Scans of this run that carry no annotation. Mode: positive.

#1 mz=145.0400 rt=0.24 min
* m=127.0385 h=13
* m=123.0227 h=11
* m=122.0193 h=999
* m=121.9661 h=19
* m=120.9808 h=57
* m=104.0084 h=20
* m=102.9703 h=118
* m=100.1122 h=20
* m=99.0441 h=36
* m=98.0600 h=11
* m=97.0076 h=69
* m=85.9631 h=10
* m=85.0285 h=41
* m=84.9598 h=469
* m=81.0337 h=10
* m=78.9971 h=14
* m=69.0339 h=16
* m=56.9653 h=19

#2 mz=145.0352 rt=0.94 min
* m=145.0357 h=11
* m=135.0074 h=15
* m=127.0388 h=15
* m=126.9721 h=12
* m=125.9864 h=12
* m=122.0193 h=647
* m=121.9662 h=36
* m=120.9809 h=102
* m=118.9674 h=10
* m=116.9973 h=10
* m=104.0087 h=19
* m=102.9703 h=234
* m=100.1123 h=27
* m=99.0442 h=45
* m=97.0078 h=44
* m=86.0966 h=31
* m=85.9632 h=21
* m=85.0286 h=29
* m=84.9599 h=999
* m=71.0494 h=18
* m=69.0340 h=12
* m=56.9653 h=36

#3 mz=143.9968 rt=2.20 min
* m=143.9969 h=16
* m=122.0192 h=345
* m=121.9661 h=57
* m=120.9808 h=112
* m=120.0236 h=66
* m=114.1153 h=18
* m=102.9702 h=233
* m=101.0710 h=10
* m=100.1120 h=25
* m=97.0284 h=25
* m=97.0077 h=40
* m=91.0277 h=13
* m=90.0196 h=16
* m=88.0232 h=416
* m=85.0397 h=47
* m=85.0285 h=22
* m=84.9598 h=999
* m=81.0145 h=15
* m=80.0161 h=11
* m=79.0180 h=637
* m=70.0129 h=105
* m=60.0448 h=13
* m=59.0608 h=17
* m=56.9652 h=104

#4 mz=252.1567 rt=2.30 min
* m=252.1570 h=999
* m=207.0470 h=68
* m=142.1228 h=77
* m=109.0646 h=60
* m=103.0390 h=61
* m=101.0595 h=102
* m=93.0697 h=54
* m=81.0699 h=82
* m=59.0495 h=53
* m=56.0501 h=61

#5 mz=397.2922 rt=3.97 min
* m=397.2960 h=999
* m=133.0650 h=27

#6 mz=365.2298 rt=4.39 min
* m=365.2296 h=999
* m=349.2740 h=40
* m=331.2631 h=42
* m=236.0277 h=21
* m=224.9996 h=24
* m=136.1195 h=22
* m=123.1179 h=24
* m=121.1007 h=27
* m=118.0278 h=22
* m=109.1016 h=30
* m=107.0856 h=33
* m=97.1012 h=20
* m=95.0855 h=50
* m=81.0697 h=21
* m=69.0702 h=35
* m=57.0703 h=41

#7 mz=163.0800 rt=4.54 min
* m=147.0918 h=17
* m=139.9823 h=14
* m=139.0268 h=92
* m=135.0442 h=16
* m=131.9743 h=42
* m=122.0709 h=18
* m=121.0162 h=110
* m=113.9638 h=68
* m=107.0853 h=11
* m=106.0370 h=43
* m=105.0335 h=999
* m=100.8851 h=11
* m=95.0493 h=10
* m=79.8944 h=10
* m=72.9374 h=12
* m=59.0495 h=11

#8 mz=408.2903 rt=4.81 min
* m=408.2902 h=162
* m=361.3270 h=115
* m=360.3239 h=999
* m=95.0854 h=10
* m=81.0702 h=10

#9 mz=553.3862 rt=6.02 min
* m=553.3902 h=999
* m=523.8973 h=113
* m=506.5923 h=125
* m=420.9334 h=118
* m=382.2648 h=433
* m=381.2622 h=216
* m=364.2544 h=135
* m=336.9187 h=115
* m=242.9410 h=122
* m=175.9955 h=106
* m=119.0960 h=104

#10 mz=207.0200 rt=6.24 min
* m=204.8785 h=12
* m=197.0814 h=12
* m=190.0977 h=13
* m=184.0018 h=51
* m=166.0979 h=172
* m=165.9914 h=24
* m=165.1136 h=999
* m=165.0768 h=18
* m=156.9910 h=18
* m=151.8745 h=11
* m=149.0710 h=53
* m=148.0868 h=201
* m=133.9749 h=151
* m=126.0659 h=16
* m=124.0871 h=167
* m=120.0805 h=12
* m=116.9725 h=15
* m=115.9642 h=459
* m=84.0446 h=47
* m=83.0606 h=140
* m=73.0651 h=25
* m=67.0578 h=10

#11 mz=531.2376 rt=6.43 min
* m=531.2380 h=999
* m=503.2446 h=234
* m=377.1233 h=48
* m=372.6670 h=41
* m=339.0477 h=37
* m=115.0110 h=38
* m=98.0374 h=39
* m=58.9920 h=37
* m=53.0316 h=27
* m=52.9705 h=28

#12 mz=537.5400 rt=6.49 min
* m=537.5385 h=33
* m=299.6715 h=13
* m=299.3051 h=215
* m=283.2815 h=66
* m=282.2785 h=999
* m=281.2950 h=296
* m=197.1923 h=14
* m=131.9771 h=13
* m=79.0670 h=14

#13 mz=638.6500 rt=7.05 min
* m=593.5994 h=139
* m=327.3371 h=218
* m=319.6845 h=34
* m=311.3144 h=65
* m=310.3450 h=45
* m=310.3095 h=999
* m=309.3273 h=282
* m=172.9265 h=31
* m=119.1341 h=32

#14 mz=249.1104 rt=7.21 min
* m=207.1238 h=129
* m=191.0814 h=20
* m=190.0977 h=74
* m=166.0977 h=32
* m=165.1142 h=24
* m=162.0428 h=999
* m=139.0271 h=41
* m=125.0714 h=32
* m=124.0870 h=250
* m=83.9314 h=17
* m=81.0699 h=37
* m=78.0521 h=17
* m=72.9752 h=16

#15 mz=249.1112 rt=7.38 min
* m=222.2489 h=32
* m=208.1077 h=35
* m=207.1245 h=146
* m=190.0980 h=66
* m=166.0978 h=40
* m=162.0427 h=999
* m=158.9820 h=27
* m=148.0875 h=32
* m=125.0708 h=53
* m=124.0869 h=503
* m=118.1371 h=28
* m=81.0703 h=32
* m=76.9908 h=24

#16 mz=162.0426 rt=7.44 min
* m=162.0427 h=999
* m=145.0763 h=13
* m=140.0818 h=22
* m=139.0267 h=799
* m=135.0913 h=24
* m=122.0836 h=66
* m=122.0714 h=54
* m=121.9998 h=17
* m=121.0759 h=51
* m=121.0162 h=788
* m=98.0003 h=42
* m=90.9768 h=49
* m=82.9446 h=12
* m=80.0536 h=13

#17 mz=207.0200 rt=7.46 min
* m=194.1817 h=20
* m=190.0972 h=246
* m=184.0014 h=121
* m=166.0973 h=249
* m=165.9915 h=29
* m=165.1137 h=999
* m=165.0767 h=37
* m=164.1186 h=32
* m=150.0658 h=24
* m=149.0711 h=116
* m=148.0868 h=210
* m=133.9744 h=290
* m=125.0711 h=41
* m=124.0871 h=301
* m=123.0438 h=32
* m=116.9721 h=38
* m=116.0526 h=24
* m=115.9641 h=667
* m=107.0606 h=24
* m=84.0813 h=17
* m=83.0604 h=179
* m=81.0424 h=19
* m=73.0650 h=41
* m=72.0448 h=19
* m=69.0335 h=18
* m=58.0655 h=34

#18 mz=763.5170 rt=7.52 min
* m=102.0746 h=12
* m=101.0710 h=999
* m=60.0449 h=106
* m=59.0608 h=401

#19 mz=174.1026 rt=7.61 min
* m=174.1026 h=999
* m=158.0715 h=31
* m=151.9407 h=55
* m=134.0712 h=27
* m=131.0815 h=161
* m=121.8642 h=27

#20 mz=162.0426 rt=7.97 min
* m=162.0427 h=999
* m=157.9974 h=21
* m=147.0787 h=23
* m=145.0760 h=44
* m=140.0818 h=39
* m=139.0267 h=981
* m=135.0915 h=37
* m=134.0715 h=23
* m=122.0965 h=21
* m=122.0836 h=96
* m=122.0711 h=45
* m=121.9998 h=31
* m=121.0757 h=85
* m=121.0162 h=909
* m=97.9998 h=28
* m=95.0597 h=19
* m=94.0650 h=37
* m=90.9766 h=170

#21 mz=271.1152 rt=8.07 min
* m=271.1151 h=999
* m=231.1254 h=33
* m=230.1410 h=103
* m=162.9982 h=106
* m=150.9194 h=29
* m=135.0032 h=108
* m=74.9512 h=24
* m=68.9576 h=24
* m=64.9779 h=28
* m=52.9641 h=28

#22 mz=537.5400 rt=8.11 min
* m=537.5410 h=50
* m=447.0125 h=23
* m=341.2434 h=24
* m=299.3049 h=259
* m=283.2820 h=119
* m=282.3065 h=46
* m=282.2783 h=999
* m=281.2950 h=359
* m=143.1019 h=23
* m=130.9281 h=21
* m=111.0244 h=23
* m=55.0398 h=20

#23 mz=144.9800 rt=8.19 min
* m=144.9822 h=37
* m=122.9697 h=10
* m=121.9662 h=999
* m=103.9556 h=121
* m=85.0398 h=14
* m=80.9395 h=11
* m=62.9294 h=182
* m=59.0608 h=43

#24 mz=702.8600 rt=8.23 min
* m=430.9112 h=63
* m=362.9294 h=222
* m=303.1435 h=52
* m=226.9516 h=999
* m=158.9638 h=300
* m=150.1765 h=43
* m=110.9395 h=42
* m=90.9766 h=489
* m=80.9482 h=97

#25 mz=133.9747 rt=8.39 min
* m=133.9748 h=89
* m=131.9743 h=84
* m=123.9647 h=27
* m=121.9571 h=69
* m=120.9808 h=87
* m=120.9655 h=53
* m=119.9573 h=201
* m=118.9599 h=34
* m=117.9596 h=87
* m=116.9719 h=23
* m=115.9642 h=275
* m=113.9638 h=159
* m=113.0169 h=22
* m=110.9593 h=53
* m=110.0169 h=26
* m=108.0116 h=33
* m=102.9703 h=145
* m=102.0103 h=34
* m=101.0114 h=139
* m=100.0059 h=235
* m=99.0061 h=701
* m=98.0073 h=213
* m=92.9488 h=189
* m=92.8995 h=37
* m=91.0229 h=17
* m=91.0006 h=316
* m=90.9477 h=52
* m=90.0008 h=999
* m=89.0021 h=292
* m=84.9599 h=605
* m=80.9956 h=34
* m=74.9379 h=215
* m=72.9374 h=80
* m=64.9278 h=17
* m=58.9609 h=23
* m=56.9653 h=83

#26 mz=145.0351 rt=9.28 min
* m=145.0354 h=12
* m=138.9913 h=10
* m=135.0077 h=10
* m=127.0387 h=12
* m=126.9719 h=10
* m=123.0229 h=10
* m=122.0192 h=640
* m=121.9662 h=126
* m=120.9809 h=125
* m=118.9674 h=30
* m=116.9725 h=21
* m=104.0086 h=11
* m=103.9558 h=13
* m=102.9703 h=255
* m=100.1121 h=20
* m=99.0440 h=43
* m=97.0076 h=52
* m=86.9557 h=12
* m=85.9632 h=24
* m=85.0396 h=11
* m=85.0285 h=26
* m=84.9598 h=999
* m=71.0494 h=11
* m=62.9295 h=24
* m=56.9652 h=34

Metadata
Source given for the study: environmental samples
Instrument: Q Exactive
Preparation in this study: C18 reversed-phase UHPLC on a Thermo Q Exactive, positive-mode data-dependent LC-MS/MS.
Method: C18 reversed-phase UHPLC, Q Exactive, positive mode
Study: EMP 500 Metabolomics
Repository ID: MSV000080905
